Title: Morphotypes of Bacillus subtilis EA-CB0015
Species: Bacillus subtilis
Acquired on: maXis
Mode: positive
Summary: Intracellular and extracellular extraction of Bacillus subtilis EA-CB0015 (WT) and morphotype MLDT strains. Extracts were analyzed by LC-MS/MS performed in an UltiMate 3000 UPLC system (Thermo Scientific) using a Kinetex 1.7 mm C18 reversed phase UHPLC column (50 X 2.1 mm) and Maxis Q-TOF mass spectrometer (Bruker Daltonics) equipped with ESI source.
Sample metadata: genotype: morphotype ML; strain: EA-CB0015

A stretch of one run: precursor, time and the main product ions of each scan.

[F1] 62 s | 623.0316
331.9552 141
393.9683 213
413.9787 160
415.9715 122
455.9862 186
475.9928 192
477.9881 409
540.0056 999
558.0176 332
623.0322 993

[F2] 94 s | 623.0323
331.9515 131
393.9696 272
413.9768 164
415.9727 137
455.9879 214
475.9946 245
477.9887 389
540.0060 999
558.0165 342
623.0325 900

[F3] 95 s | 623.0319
331.9545 127
393.9709 206
413.9749 141
415.9717 132
455.9858 188
475.9928 208
477.9882 387
540.0062 999
558.0162 324
623.0316 866

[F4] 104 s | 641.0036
152.0585 88
157.0695 108
173.1267 115
211.1011 135
284.1040 106
314.1723 105
517.9935 129
602.0217 999
603.0225 189
622.0134 108

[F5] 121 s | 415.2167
102.0542 170
141.0673 214
154.0453 80
159.0786 106
179.0202 80
203.1040 89
221.1082 83
229.1243 105
229.1551 999
248.1241 86

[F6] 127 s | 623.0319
331.9541 135
393.9704 205
413.9762 165
415.9735 155
455.9866 181
475.9935 234
477.9883 407
540.0049 999
558.0163 354
623.0321 852

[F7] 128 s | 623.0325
393.9708 230
413.9769 165
415.9711 152
455.9875 213
475.9929 219
477.9887 344
540.0067 999
541.0073 126
558.0168 327
623.0322 910

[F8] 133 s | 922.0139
244.9482 21
301.0724 123
302.0585 39
622.0436 40
644.0156 21
722.5831 21
762.0751 22
785.2216 20
789.9936 37
922.0107 999

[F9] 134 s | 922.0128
227.0380 28
301.0737 184
515.9669 27
560.2606 22
581.9052 25
622.0273 30
655.2957 25
667.8277 24
790.9766 27
922.0069 999

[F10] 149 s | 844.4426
227.1016 472
275.1674 258
310.1374 147
328.1453 321
345.1782 142
376.2147 397
474.2293 154
602.3125 872
603.3136 329
844.4363 999

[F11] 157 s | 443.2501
120.0806 81
129.1020 135
155.0792 102
156.1411 95
183.1522 95
185.0926 157
188.0694 101
229.1538 999
230.1575 150
240.1389 127

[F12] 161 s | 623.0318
393.9711 229
413.9756 133
415.9718 135
455.9871 192
475.9923 222
477.9875 383
540.0048 999
541.0073 113
558.0159 327
623.0311 971

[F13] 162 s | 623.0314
393.9701 218
413.9767 136
415.9708 148
455.9862 219
475.9923 233
477.9886 392
540.0057 999
541.0110 131
558.0176 358
623.0322 920

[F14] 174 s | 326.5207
120.0826 290
130.0680 262
132.0816 197
147.1153 113
159.0918 168
170.0625 999
226.1583 123
228.1702 206
231.1503 104
244.1634 242

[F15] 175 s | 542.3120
143.1171 999
159.0751 598
171.1163 544
197.1326 602
197.1672 425
215.1421 407
229.1572 433
240.1351 719
311.1725 899
410.2339 572

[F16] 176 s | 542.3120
143.1194 999
169.1344 412
171.1129 472
197.1632 235
228.1319 359
240.1304 332
297.1541 266
311.1714 618
329.1795 287
410.2437 472

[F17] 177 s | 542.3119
143.1198 999
159.0785 229
169.1329 443
171.1133 646
197.1266 311
197.1646 332
311.1710 465
329.1845 230
382.2474 321
410.2422 345

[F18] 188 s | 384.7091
129.1050 99
148.0582 149
192.1031 162
211.1441 316
215.1406 535
243.1342 999
245.1114 598
246.1176 101
263.1418 108
356.2079 116

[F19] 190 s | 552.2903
120.0825 554
183.1479 250
187.1072 383
204.1369 341
215.1019 550
235.1078 386
262.1193 562
319.1610 740
377.1424 234
529.2960 999

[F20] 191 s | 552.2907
120.0833 992
183.1501 363
187.1093 338
204.1337 440
215.1035 519
235.1086 282
262.1158 489
319.1632 927
529.2975 999
530.2996 281

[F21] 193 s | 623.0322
331.9532 130
393.9711 251
413.9773 155
415.9719 142
455.9873 205
475.9931 235
477.9901 444
540.0060 999
558.0172 347
623.0326 882

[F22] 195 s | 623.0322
393.9699 245
413.9760 167
415.9732 122
455.9865 210
475.9929 222
477.9890 380
540.0060 999
541.0092 118
558.0167 323
623.0321 891

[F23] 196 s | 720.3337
145.0597 164
214.0838 146
232.0960 135
256.1434 401
284.1382 354
341.1556 131
428.1908 134
515.2261 160
533.2323 999
534.2437 379

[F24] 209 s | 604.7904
180.1009 86
186.1217 82
205.0999 305
283.1344 97
284.1207 79
302.1507 999
303.1559 250
397.1731 88
459.5476 83
474.2130 90

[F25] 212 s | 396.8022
114.0920 999
115.0928 67
209.1654 465
226.1921 230
227.1749 186
228.1582 317
322.2484 347
339.2769 91
340.2614 70
341.2436 232

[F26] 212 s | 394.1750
113.1083 86
114.0925 999
115.0940 63
145.0809 63
209.1649 409
226.1915 178
227.1755 155
228.1590 319
322.2465 197
339.2752 107

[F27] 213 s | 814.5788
213.1231 5
242.0790 5
574.8022 5
580.5648 6
622.0196 12
776.6116 5
793.6097 6
814.5793 999

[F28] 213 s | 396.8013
113.1086 60
114.0923 999
115.0949 75
209.1648 370
226.1912 210
227.1752 106
228.1588 170
322.2470 205
339.2740 76
341.2414 123

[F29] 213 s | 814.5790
161.0118 8
213.1209 9
229.1204 7
327.2138 7
622.0300 10
671.3174 8
747.3674 7
776.6247 8
793.5734 11
814.5794 999

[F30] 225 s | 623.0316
331.9545 128
393.9702 249
413.9767 149
415.9717 156
455.9866 195
475.9934 219
477.9883 395
540.0063 999
558.0172 360
623.0319 906

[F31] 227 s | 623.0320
331.9521 140
393.9697 234
413.9764 150
415.9711 161
455.9863 205
475.9928 263
477.9893 424
540.0061 999
558.0171 377
623.0314 934

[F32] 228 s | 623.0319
393.9706 246
413.9766 166
415.9729 155
455.9853 211
475.9934 275
477.9892 422
540.0062 999
541.0080 130
558.0171 371
623.0329 928

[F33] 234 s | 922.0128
263.9378 20
282.9958 22
565.9526 28
585.0212 21
587.1877 25
622.0233 33
648.1920 20
706.0573 19
752.9883 19
922.0135 999

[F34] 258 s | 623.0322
331.9528 136
393.9709 252
413.9767 164
415.9720 134
455.9880 211
475.9941 269
477.9886 418
540.0056 999
558.0168 396
623.0312 889

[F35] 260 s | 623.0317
393.9698 239
413.9767 151
415.9712 158
455.9880 212
475.9940 227
477.9883 377
540.0061 999
541.0075 140
558.0166 333
623.0327 877

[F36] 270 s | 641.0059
100.9504 114
136.0410 87
173.0986 83
208.0592 81
478.0099 81
538.0060 111
540.0143 150
582.0193 118
602.0283 999
603.0203 228

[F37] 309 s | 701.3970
102.0545 115
150.0555 55
187.1634 71
269.1213 69
356.2614 64
410.8572 64
427.0325 56
490.0621 56
644.0114 999
645.0144 146

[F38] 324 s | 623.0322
331.9522 132
393.9707 211
413.9763 168
415.9731 153
455.9871 210
475.9944 235
477.9886 397
540.0047 999
558.0171 287
623.0318 842

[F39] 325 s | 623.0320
393.9691 247
413.9771 145
415.9711 140
455.9853 200
475.9942 238
477.9888 387
540.0063 999
541.0087 121
558.0161 327
623.0316 778

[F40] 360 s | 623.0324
331.9514 131
393.9702 245
413.9749 146
415.9699 146
455.9868 234
475.9929 228
477.9904 363
540.0056 999
558.0148 306
623.0319 832

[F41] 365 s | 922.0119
196.0327 35
233.0728 43
299.1577 124
300.1593 38
527.0387 42
582.9890 41
611.7538 49
644.0108 40
678.0183 48
922.0105 999

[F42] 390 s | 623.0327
331.9521 131
393.9690 255
413.9745 157
415.9717 153
455.9876 219
475.9931 243
477.9897 417
540.0071 999
558.0168 327
623.0319 870

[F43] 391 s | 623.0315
331.9534 145
393.9710 207
413.9745 131
415.9720 131
455.9878 207
475.9936 225
477.9890 402
540.0070 999
558.0173 310
623.0344 740

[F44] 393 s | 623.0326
331.9539 145
393.9707 231
413.9779 156
415.9711 132
455.9848 217
475.9940 222
477.9893 436
540.0063 999
558.0195 326
623.0317 853

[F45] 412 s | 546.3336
263.0492 94
319.1071 471
320.1066 95
375.1054 48
375.1693 999
376.1708 176
431.2344 195
432.2373 110
487.3059 45
509.2654 56

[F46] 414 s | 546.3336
181.0831 61
224.9573 64
263.0475 217
319.1067 523
320.1052 190
375.0523 69
375.1700 999
376.1718 245
431.2305 315
432.2256 60

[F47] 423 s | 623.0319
331.9536 113
393.9705 234
413.9769 151
415.9711 161
455.9873 225
475.9936 281
477.9883 413
540.0061 999
558.0163 332
623.0327 813

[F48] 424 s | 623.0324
331.9529 148
393.9695 229
413.9748 164
415.9722 169
455.9855 199
475.9937 269
477.9895 435
540.0049 999
558.0162 323
623.0333 801

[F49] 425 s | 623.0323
331.9533 121
393.9687 304
413.9770 143
415.9739 156
455.9870 228
475.9932 211
477.9893 391
540.0050 999
558.0158 358
623.0315 847

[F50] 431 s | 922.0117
213.0498 58
305.1357 60
307.1551 65
401.9812 50
549.6838 50
610.7787 59
677.9952 60
789.9849 88
922.0174 999

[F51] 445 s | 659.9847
163.1113 358
219.1751 263
267.1228 999
268.1272 122
323.1839 978
415.1693 188
416.1750 87
433.1738 98
471.2403 147
527.2834 90

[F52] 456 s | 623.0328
331.9517 121
393.9711 233
413.9745 172
415.9725 183
455.9861 155
475.9914 283
477.9878 411
540.0062 999
558.0148 358
623.0312 835

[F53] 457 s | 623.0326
331.9526 152
393.9683 259
413.9767 169
415.9731 179
455.9865 250
475.9927 226
477.9882 437
540.0056 999
558.0153 323
623.0317 922

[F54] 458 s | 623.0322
331.9544 141
393.9708 251
413.9762 140
415.9692 178
455.9867 211
475.9931 200
477.9906 358
540.0067 999
558.0131 320
623.0321 742

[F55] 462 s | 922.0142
184.8947 48
250.1739 68
326.7877 39
383.1710 40
430.6923 43
565.9694 67
589.0234 42
597.0625 41
893.4153 42
922.0187 999

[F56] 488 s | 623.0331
393.9719 274
413.9775 178
415.9737 155
455.9882 161
475.9932 255
477.9879 463
540.0064 999
541.0124 115
558.0158 340
623.0337 883

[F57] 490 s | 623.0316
331.9555 124
351.9603 123
393.9696 228
415.9713 158
455.9888 218
475.9924 241
477.9899 421
540.0070 999
558.0192 354
623.0329 917

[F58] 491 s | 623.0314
331.9540 132
393.9690 240
413.9774 159
415.9703 146
455.9859 201
475.9930 252
477.9886 448
540.0053 999
558.0172 346
623.0317 773

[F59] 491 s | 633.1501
225.0438 174
227.0417 88
285.0108 134
299.0781 129
300.0695 115
301.0563 97
356.0695 250
357.0634 281
358.0742 143
633.1539 999

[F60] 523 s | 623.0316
393.9691 237
413.9763 165
415.9742 128
455.9876 178
475.9951 202
477.9897 385
540.0067 999
541.0093 135
558.0165 300
623.0308 848
